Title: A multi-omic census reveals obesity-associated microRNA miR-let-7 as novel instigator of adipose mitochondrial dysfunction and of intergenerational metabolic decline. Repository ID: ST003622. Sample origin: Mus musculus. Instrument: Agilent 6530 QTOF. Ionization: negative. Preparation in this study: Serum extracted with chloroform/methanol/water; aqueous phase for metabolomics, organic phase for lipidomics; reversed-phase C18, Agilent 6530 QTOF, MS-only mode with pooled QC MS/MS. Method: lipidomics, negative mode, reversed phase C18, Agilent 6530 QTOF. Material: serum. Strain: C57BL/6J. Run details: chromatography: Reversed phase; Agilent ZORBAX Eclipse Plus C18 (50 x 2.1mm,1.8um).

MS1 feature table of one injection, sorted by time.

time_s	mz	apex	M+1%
349	155.002	2.3e3	-
349	236.969	1.4e3	-
349	926.930	1.1e3	-
350	848.606	3.1e3	-
350	904.625	2.8e3	50
350	653.467	2.2e3	59
350	806.530	2.2e3	44
350	217.121	2.0e3	-
351	644.526	2.6e3	41
351	726.536	2.1e3	-
351	639.563	1.4e3	48
351	128.031	1.1e3	-
352	929.617	1.7e3	-
353	1654.202	2.9e3	108
353	795.572	2.2e3	-
353	171.130	1.9e3	-
353	226.976	1.1e3	-
353	1678.202	1.7e3	114
353	878.605	1.1e3	-
354	923.587	1.6e3	-
354	197.046	2.3e3	-
355	796.581	1.3e3	-
355	856.595	1.1e3	-
355	922.584	2.6e3	-
355	511.348	2.0e3	-
355	900.605	1.4e3	-
355	301.003	1.2e3	-
356	854.573	3.0e3	-
356	1033.617	2.6e3	-
356	1026.594	2.2e3	58
356	172.029	1.8e3	-
356	212.096	1.6e3	-
356	431.180	1.2e3	-
356	1056.612	1.1e3	64
357	1108.600	1.7e3	61
357	1114.616	1.6e3	-
357	806.581	1.1e3	-
358	269.087	2.0e3	-
358	817.632	2.5e3	-
358	422.125	1.4e3	-
358	415.303	1.4e3	-
359	918.621	2.4e3	-
359	389.287	2.2e3	-
359	320.996	1.1e3	-
359	886.609	1.1e3	-
359	195.082	1.7e3	-
359	467.407	1.4e3	-
359	221.007	1.3e3	-
359	1115.619	1.2e3	-
359	778.612	1.1e3	-
360	353.209	1.5e3	-
360	203.026	1.5e3	-
360	736.525	1.5e3	-
360	919.624	1.4e3	60
360	219.004	1.1e3	-
361	743.751	1.4e3	-
361	300.006	1.4e3	-
361	285.179	2.1e3	-
361	622.536	1.3e3	-
361	157.080	1.1e3	-
362	906.550	2.7e3	53
362	976.624	2.2e3	55
362	988.552	2.0e3	59
362	761.532	1.3e3	-
362	284.267	1.1e3	-
362	353.204	1.2e3	-
362	280.232	1.1e3	-
363	369.298	2.4e3	36
363	984.606	1.2e3	64
363	1058.625	1.1e3	54
363	902.599	2.4e3	67
363	770.599	2.4e3	-
363	925.652	1.4e3	-
363	381.296	1.1e3	-
364	874.571	1.5e3	-
364	320.997	1.2e3	-
364	760.527	2.2e3	-
364	924.567	1.1e3	-
364	1108.654	1.1e3	-
365	637.465	1.9e3	56
365	878.563	1.6e3	-
365	1094.559	1.5e3	46
365	335.033	1.4e3	-
365	1110.613	1.3e3	-
365	771.604	1.2e3	-
365	292.027	1.2e3	-
365	531.363	1.1e3	-
366	701.530	2.2e3	-
366	642.564	1.9e3	47
366	309.172	1.7e3	-
366	1189.755	1.4e3	91
366	582.542	1.3e3	-
366	782.534	1.2e3	-
366	851.547	1.1e3	-
367	538.996	1.3e3	-
367	319.227	1.2e3	-
367	393.370	2.0e3	-
367	1116.630	1.9e3	63
367	511.353	1.4e3	-
367	610.537	1.2e3	-
368	283.031	1.8e3	-
368	309.176	1.5e3	-
368	762.539	1.5e3	-
368	221.008	1.1e3	-
368	1035.629	2.1e3	-
368	225.003	1.9e3	-
368	253.031	1.7e3	-
368	854.620	1.7e3	-
368	1028.609	1.4e3	68
368	202.032	1.3e3	-
369	292.019	1.4e3	-
369	597.348	1.1e3	-
369	940.625	3.0e3	66
369	1022.627	1.5e3	-
369	817.577	1.2e3	-
370	284.265	1.2e3	-
370	565.446	2.8e3	41
370	282.249	2.0e3	-
370	563.454	1.5e3	-
370	824.568	1.2e3	-
371	595.538	1.8e3	59
371	241.212	1.6e3	-
371	784.558	1.1e3	-
371	925.660	1.5e3	-
371	874.570	1.2e3	-
372	283.032	2.1e3	-
372	203.029	1.7e3	-
372	172.032	1.2e3	-
372	793.556	2.5e3	-
372	335.215	1.2e3	-
373	876.617	1.7e3	-
373	1012.628	1.4e3	-
373	297.083	1.2e3	-
373	906.630	2.8e3	64
373	225.007	2.3e3	-
373	1004.612	2.2e3	70
373	822.582	1.9e3	54
373	965.998	1.9e3	-
373	511.348	1.6e3	-
373	217.157	1.2e3	-
374	520.908	2.8e3	-
374	772.583	2.2e3	-
374	225.003	2.1e3	-
374	1086.615	2.1e3	54
374	656.884	2.0e3	-
374	384.932	1.9e3	-
374	900.598	1.9e3	55
374	269.088	1.8e3	-
374	1093.634	1.8e3	45
374	195.084	1.6e3	-
374	171.131	1.5e3	-
374	964.626	1.1e3	62
374	969.610	2.9e3	73
374	155.002	2.1e3	-
374	1168.616	1.6e3	77
374	850.587	1.3e3	-
374	563.460	1.2e3	-
375	883.625	3.0e3	-
375	667.512	1.1e3	-
375	852.609	1.1e3	-
375	1092.630	2.7e3	-
375	792.857	2.0e3	-
375	150.997	1.7e3	-
375	202.031	1.4e3	-
375	773.587	1.1e3	-
376	951.674	2.4e3	-
376	203.098	1.1e3	-
376	952.654	2.2e3	56
376	830.625	2.2e3	-
376	1174.633	1.6e3	-
376	580.393	1.1e3	-
377	101.001	2.0e3	-
377	300.008	1.6e3	-
377	1033.677	1.2e3	-
378	878.626	2.5e3	62
378	466.307	1.4e3	-
378	340.126	1.8e3	-
378	138.018	1.3e3	-
379	309.175	1.7e3	-
379	320.999	1.3e3	-
379	756.596	1.8e3	-
380	382.374	2.3e3	-
380	790.588	1.8e3	74
380	859.641	1.5e3	-
380	463.372	1.6e3	-
380	219.002	1.3e3	-
380	305.156	1.3e3	-
380	319.224	1.2e3	-
380	620.997	1.1e3	-
380	470.030	1.1e3	-
381	374.990	1.9e3	-
381	464.012	1.2e3	-
381	335.031	2.0e3	-
381	101.004	1.6e3	-
381	247.168	1.6e3	-
381	171.092	1.6e3	-
381	447.033	1.2e3	-
382	269.086	2.0e3	-
382	358.998	1.3e3	-
382	430.153	1.2e3	-
